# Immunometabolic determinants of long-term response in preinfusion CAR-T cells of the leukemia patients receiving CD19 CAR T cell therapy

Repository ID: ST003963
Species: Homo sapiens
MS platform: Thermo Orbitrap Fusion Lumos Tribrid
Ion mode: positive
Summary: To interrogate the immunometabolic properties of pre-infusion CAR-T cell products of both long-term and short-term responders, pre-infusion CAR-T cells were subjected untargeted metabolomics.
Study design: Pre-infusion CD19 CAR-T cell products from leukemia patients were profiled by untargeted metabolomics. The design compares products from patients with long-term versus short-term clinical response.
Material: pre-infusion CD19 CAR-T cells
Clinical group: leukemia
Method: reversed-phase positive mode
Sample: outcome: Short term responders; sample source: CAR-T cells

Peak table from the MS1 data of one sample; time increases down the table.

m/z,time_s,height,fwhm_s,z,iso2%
904.592,717,2.8e5,6,1,-
809.645,717,2.7e5,4,1,-
515.892,717,2.7e5,4,-,-
821.651,717,2.2e5,5,-,-
722.556,717,2.2e5,8,-,-
611.626,717,2.2e5,9,-,-
907.529,717,2.2e5,4,-,-
859.531,717,2.1e5,4,-,-
749.532,717,2.1e5,9,-,-
757.670,717,2.0e5,6,-,-
807.637,717,2.0e5,9,-,-
754.572,717,1.9e5,10,-,-
781.621,717,1.8e5,9,-,-
796.622,717,1.8e5,12,-,-
732.588,717,1.7e5,6,1,-
798.598,717,1.7e5,11,-,-
773.588,717,1.7e5,13,-,-
824.650,717,1.7e5,6,-,-
707.541,717,1.6e5,11,-,-
653.550,717,1.5e5,6,-,-
530.325,717,1.5e5,7,-,-
425.135,717,1.5e5,4,-,-
848.539,718,1.0e6,5,1,-
178.123,718,9.2e5,4,-,-
836.612,718,8.7e5,10,1,27
725.558,718,7.7e5,6,1,-
194.118,718,6.5e5,5,-,-
835.666,718,5.7e5,6,1,-
889.578,718,4.5e5,5,1,-
218.211,718,4.1e5,3,-,-
447.904,718,4.1e5,5,-,-
644.682,718,4.0e5,7,-,-
895.715,718,3.7e5,5,1,-
1001.532,718,3.3e5,3,-,-
818.639,718,3.0e5,4,1,-
641.662,718,2.6e5,7,-,-
752.521,718,2.4e5,9,1,-
1069.518,718,2.3e5,2,-,-
952.678,718,2.3e5,3,-,-
925.744,718,2.0e5,3,-,-
932.713,718,1.9e5,4,-,-
825.556,718,1.8e5,3,-,-
361.274,718,1.7e5,8,-,-
583.879,718,1.7e5,3,-,-
726.507,718,1.6e5,9,-,-
802.536,718,1.6e5,6,-,-
152.152,718,1.6e5,29,-,-
242.926,719,1.4e6,3,-,-
294.939,719,1.4e6,4,-,-
798.539,719,1.0e6,5,1,14
186.222,719,9.0e5,3,-,-
114.091,719,8.9e5,2,-,-
897.728,719,5.8e5,3,1,-
420.885,719,5.2e5,4,-,-
214.253,719,4.8e5,3,-,-
611.185,719,3.6e5,18,-,-
146.980,719,3.2e5,16,-,-
138.091,719,3.2e5,69,-,-
310.913,719,3.0e5,3,-,-
136.112,719,3.0e5,2,-,-
918.540,719,2.8e5,4,-,-
142.159,719,2.6e5,3,-,-
984.513,719,1.9e5,3,-,-
872.541,719,1.8e5,4,-,-
898.554,719,1.7e5,3,-,-
566.889,719,1.1e6,3,-,-
540.890,719,9.5e5,3,-,-
446.888,719,9.5e5,3,-,-
702.864,719,8.2e5,3,-,-
850.553,719,8.1e5,5,1,25
634.876,719,7.7e5,3,-,-
378.900,719,6.5e5,3,-,-
472.902,719,5.9e5,3,-,-
217.120,719,5.0e5,6,-,-
488.873,719,4.5e5,3,-,-
192.124,719,4.3e5,5,-,-
514.875,719,4.3e5,3,-,-
770.851,719,4.0e5,3,-,-
838.838,719,3.8e5,2,-,-
826.572,719,3.5e5,5,-,-
624.849,719,3.5e5,3,-,-
878.582,719,3.5e5,5,1,52
352.898,719,3.4e5,5,-,-
874.552,719,3.0e5,3,-,-
916.526,719,3.0e5,3,-,-
820.524,719,2.9e5,5,-,-
760.824,719,2.6e5,3,-,-
692.836,719,2.4e5,3,-,-
829.555,719,2.3e5,8,-,-
582.863,719,2.0e5,2,-,-
741.562,719,1.5e5,3,-,-
732.554,720,1.4e6,12,1,-
796.525,720,1.3e6,5,1,-
140.068,720,1.3e6,3,-,-
831.572,720,1.1e6,9,-,-
608.877,720,1.0e6,3,-,-
768.590,720,9.7e5,10,1,15
856.583,720,7.5e5,9,1,-
854.568,720,5.9e5,9,-,-
794.605,720,5.5e5,11,-,-
